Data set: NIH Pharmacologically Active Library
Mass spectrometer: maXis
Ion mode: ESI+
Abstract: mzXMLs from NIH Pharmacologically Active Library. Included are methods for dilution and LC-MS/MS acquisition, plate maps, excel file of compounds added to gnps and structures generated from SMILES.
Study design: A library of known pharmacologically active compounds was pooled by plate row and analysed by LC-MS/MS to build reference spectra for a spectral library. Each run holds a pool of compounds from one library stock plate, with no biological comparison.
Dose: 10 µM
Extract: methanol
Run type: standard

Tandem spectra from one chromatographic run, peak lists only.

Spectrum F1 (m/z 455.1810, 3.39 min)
61.968 134
94.125 131
108.986 131
187.077 119
239.087 999
240.092 290
299.902 125
302.226 122
347.141 142
357.836 131

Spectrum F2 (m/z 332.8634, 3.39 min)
95.084 343
115.057 366
123.123 618
126.056 389
145.052 999
202.111 564
213.990 465
216.147 359
228.125 435
234.183 351

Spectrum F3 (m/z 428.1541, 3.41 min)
99.045 147
100.076 920
101.078 124
102.092 135
123.117 239
159.066 655
166.145 104
216.123 999
217.130 112
242.134 122

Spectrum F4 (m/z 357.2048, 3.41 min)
116.071 452
144.079 712
149.096 408
154.056 513
159.064 999
202.105 851
216.121 686
245.941 460
258.947 382
276.852 434

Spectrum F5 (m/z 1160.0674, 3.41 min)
181.048 186
200.257 212
239.085 999
239.159 173
250.160 190
291.085 182
310.023 225
508.222 173
950.341 177
1114.972 182

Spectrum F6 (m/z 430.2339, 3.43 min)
99.045 465
100.075 820
101.079 281
102.093 230
115.040 348
123.116 209
159.064 415
160.080 98
216.123 999
245.966 95

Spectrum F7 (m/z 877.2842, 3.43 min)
284.183 183
306.961 150
363.079 247
363.111 150
450.144 999
451.153 382
522.605 146
600.427 251
623.270 150
632.697 183

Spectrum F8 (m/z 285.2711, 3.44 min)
100.115 626
107.048 559
114.090 719
150.092 573
156.093 546
172.124 546
185.119 999
191.056 706
195.102 653
198.924 706

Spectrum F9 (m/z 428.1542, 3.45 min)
68.088 78
75.878 85
98.055 88
100.076 999
101.079 211
116.044 91
159.066 125
202.108 115
216.122 150
305.899 82

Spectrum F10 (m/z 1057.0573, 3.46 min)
136.080 400
245.108 455
302.140 400
709.328 688
733.906 611
787.850 522
820.728 433
846.246 522
924.915 500
943.996 999

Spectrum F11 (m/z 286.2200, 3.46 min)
100.109 419
123.077 410
129.068 401
183.132 428
185.118 999
186.144 526
198.116 392
198.935 803
227.053 419
244.931 482

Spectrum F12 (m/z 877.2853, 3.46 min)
107.969 194
306.752 229
329.270 220
351.081 660
365.082 194
450.146 999
451.147 299
475.999 211
650.310 198
658.968 189

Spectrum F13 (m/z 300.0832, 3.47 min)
133.120 226
168.953 189
187.126 250
227.050 999
228.068 218
229.044 218
240.892 262
257.061 197
284.055 197
293.188 214

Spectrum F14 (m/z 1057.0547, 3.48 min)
133.987 253
136.070 327
188.001 265
450.821 364
649.747 234
709.825 339
811.936 290
928.890 271
943.059 308
944.002 999

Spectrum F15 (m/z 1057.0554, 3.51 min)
136.073 340
268.077 447
572.110 288
724.312 303
747.670 340
943.986 931
943.995 999
945.006 318
1012.012 356
1025.384 325

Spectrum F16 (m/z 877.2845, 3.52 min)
363.073 669
364.075 307
438.840 346
450.145 999
451.155 858
452.152 362
522.059 346
625.861 362
629.691 322
824.061 338

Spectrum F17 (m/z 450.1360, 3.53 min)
96.084 599
114.094 587
116.104 537
252.034 512
299.937 537
303.030 537
341.237 699
352.076 575
363.077 999
364.066 587

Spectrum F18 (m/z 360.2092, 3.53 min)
103.054 867
107.983 395
110.090 395
121.064 720
138.091 953
156.105 999
157.100 403
160.115 403
194.154 503
360.213 581

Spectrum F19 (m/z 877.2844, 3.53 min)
107.962 179
144.926 204
159.064 196
183.083 208
363.076 283
365.117 241
450.143 999
451.141 691
452.154 175
661.955 183

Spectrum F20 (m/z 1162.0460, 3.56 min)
181.045 421
224.025 228
239.091 421
240.074 269
240.102 259
241.071 999
242.072 345
708.755 233
795.331 208
1025.927 203

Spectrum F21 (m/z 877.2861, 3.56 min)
308.050 106
351.080 208
352.102 134
363.111 123
363.149 117
389.882 103
450.144 999
451.145 154
460.931 108
753.325 143

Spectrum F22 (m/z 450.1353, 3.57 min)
101.015 469
202.117 408
203.063 428
250.141 408
296.030 459
298.876 459
317.054 357
363.074 999
364.066 367
391.282 520

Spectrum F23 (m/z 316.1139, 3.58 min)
99.047 342
111.102 367
117.075 393
126.007 316
143.106 335
196.068 445
198.077 322
209.046 490
228.140 348
260.063 999

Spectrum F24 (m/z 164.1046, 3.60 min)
101.189 385
107.072 999
119.534 328
123.017 180
141.068 360
154.230 41

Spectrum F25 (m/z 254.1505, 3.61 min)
116.048 260
132.084 271
165.071 372
166.076 733
167.081 292
168.108 298
179.086 494
181.103 999
193.150 260
254.152 377

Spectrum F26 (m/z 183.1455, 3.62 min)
65.036 45
76.974 170
97.972 366
98.985 999
120.951 312
142.985 455
165.066 285

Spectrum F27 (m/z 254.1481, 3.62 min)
61.081 249
108.851 239
152.061 506
165.068 451
166.075 741
178.078 368
179.087 999
181.098 465
198.127 239
203.875 281

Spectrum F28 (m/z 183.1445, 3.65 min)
69.918 191
98.984 999
99.136 72
113.958 150
116.974 41
121.019 223
127.052 280
134.977 207
170.096 223

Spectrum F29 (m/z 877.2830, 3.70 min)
190.212 91
195.097 95
275.876 97
351.087 219
363.078 311
450.145 999
451.151 329
452.132 156
605.754 91
656.767 99

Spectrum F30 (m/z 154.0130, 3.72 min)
89.936 712
98.997 999
100.996 637
116.935 350
118.926 412
125.005 487

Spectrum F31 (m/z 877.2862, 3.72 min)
136.066 68
329.410 77
363.035 69
363.074 158
364.085 108
450.142 999
451.145 371
451.234 88
452.142 77
660.792 77

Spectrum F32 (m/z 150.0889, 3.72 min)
90.904 264
90.920 129
104.040 153
105.070 202
106.067 521
107.074 999
108.072 282
109.850 147
120.080 264
131.054 245

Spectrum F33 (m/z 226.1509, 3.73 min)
109.105 635
125.063 479
126.049 531
165.069 999
165.970 479
166.964 500
183.085 531
207.039 510
209.109 489
210.072 531

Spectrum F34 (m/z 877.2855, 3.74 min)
208.870 71
222.152 71
286.058 82
307.212 68
363.077 139
422.426 76
450.141 999
451.150 209
453.181 83
594.792 67

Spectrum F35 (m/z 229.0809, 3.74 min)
107.051 365
120.081 417
139.052 408
157.072 374
161.058 434
165.071 999
168.064 426
173.055 391
210.063 374
211.077 539

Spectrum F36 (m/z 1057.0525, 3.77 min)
138.054 423
447.939 415
550.907 406
643.521 457
650.665 415
718.346 406
810.598 356
846.831 423
943.990 999
944.964 491

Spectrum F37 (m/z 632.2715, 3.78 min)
351.081 110
363.078 188
368.884 91
388.308 93
435.257 89
450.144 999
451.148 148
452.164 89
476.321 120
544.381 91

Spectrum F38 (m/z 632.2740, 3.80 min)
326.969 307
363.081 405
365.071 255
365.143 248
373.004 385
450.143 999
451.078 268
451.151 685
452.030 255
452.152 529

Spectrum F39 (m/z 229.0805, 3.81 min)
72.992 544
107.053 633
115.058 544
120.055 504
131.047 524
151.052 485
153.091 554
155.093 524
165.070 999
181.069 524

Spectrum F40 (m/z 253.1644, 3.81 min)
112.056 189
124.048 172
128.060 231
142.075 165
152.061 999
153.059 168
165.070 680
166.077 350
167.085 855
168.090 322

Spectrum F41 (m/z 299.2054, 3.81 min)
97.027 380
106.960 504
139.083 442
145.051 380
158.101 389
176.949 424
184.110 999
195.019 424
198.043 424
222.081 486

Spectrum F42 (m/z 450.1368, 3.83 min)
100.076 778
123.122 509
149.907 519
167.129 490
247.116 490
351.079 787
352.076 740
363.077 999
364.081 519
378.117 653

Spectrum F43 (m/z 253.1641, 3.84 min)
89.040 180
125.039 203
151.059 187
152.060 709
165.070 561
165.098 171
166.075 293
167.084 999
179.058 268
234.946 274

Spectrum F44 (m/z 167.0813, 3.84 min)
107.925 309
115.941 382
123.008 404
141.167 132
142.985 419
151.056 287
151.093 309
165.072 999

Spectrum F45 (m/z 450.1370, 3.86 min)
94.880 228
100.074 329
205.995 197
259.947 194
277.087 205
319.049 201
351.077 531
351.132 217
363.070 999
364.076 341

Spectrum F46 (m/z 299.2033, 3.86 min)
61.941 474
107.061 343
161.901 387
184.108 999
185.118 999
190.053 350
198.122 350
229.127 350
254.184 576
270.033 387

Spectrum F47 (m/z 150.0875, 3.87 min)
105.076 628
105.140 195
106.064 999
107.080 548
109.076 451
111.049 681
122.094 318

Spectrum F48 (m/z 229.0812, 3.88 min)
107.049 668
120.056 423
136.053 297
152.062 314
153.068 250
165.069 999
166.070 297
168.054 292
181.063 387
210.069 236

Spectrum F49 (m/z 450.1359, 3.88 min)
134.956 174
166.993 220
204.960 190
223.144 212
233.115 199
269.971 195
351.077 258
363.071 559
436.920 186
450.141 999

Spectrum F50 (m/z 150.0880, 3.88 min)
87.982 178
105.070 245
106.066 999
107.069 533
141.026 270

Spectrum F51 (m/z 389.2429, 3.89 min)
135.046 854
148.878 725
149.022 822
242.923 999
243.957 951
304.129 644
305.144 612
371.265 886
373.124 725
387.218 725

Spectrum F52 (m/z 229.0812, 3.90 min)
79.086 513
103.051 725
107.047 460
111.062 469
116.924 513
116.967 451
150.092 477
165.075 999
167.997 451
181.062 699

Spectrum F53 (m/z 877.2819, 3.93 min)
166.163 30
351.075 38
352.076 32
363.074 100
364.077 39
434.883 30
450.145 999
450.651 30
451.145 236
452.149 109

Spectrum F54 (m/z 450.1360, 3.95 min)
202.103 265
247.116 242
286.041 260
326.016 233
337.043 237
344.172 369
351.075 511
352.082 306
363.076 999
365.073 356

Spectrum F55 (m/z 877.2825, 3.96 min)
351.073 40
363.078 131
364.073 34
365.075 25
404.110 21
450.146 999
450.343 21
451.150 233
452.143 77
758.534 21

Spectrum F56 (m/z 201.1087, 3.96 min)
101.059 999
102.064 384
105.037 526
112.048 205
114.948 277
123.970 482
130.006 455
140.957 330
152.953 294
171.104 348

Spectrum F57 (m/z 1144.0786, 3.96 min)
220.101 148
223.092 999
224.092 177
253.166 145
480.059 153
808.757 159
899.224 130
915.832 127
943.988 197
944.239 133

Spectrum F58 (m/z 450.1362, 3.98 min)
224.049 131
292.922 131
298.058 116
346.748 119
351.079 291
352.089 129
363.078 999
363.126 152
364.079 278
378.123 154

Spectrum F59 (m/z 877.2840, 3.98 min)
351.078 37
363.076 131
364.080 29
450.145 999
451.148 237
452.147 60

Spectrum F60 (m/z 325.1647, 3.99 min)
99.043 478
109.043 478
227.080 391
250.100 358
252.176 478
256.091 358
262.096 999
280.167 326
319.878 217
323.151 380
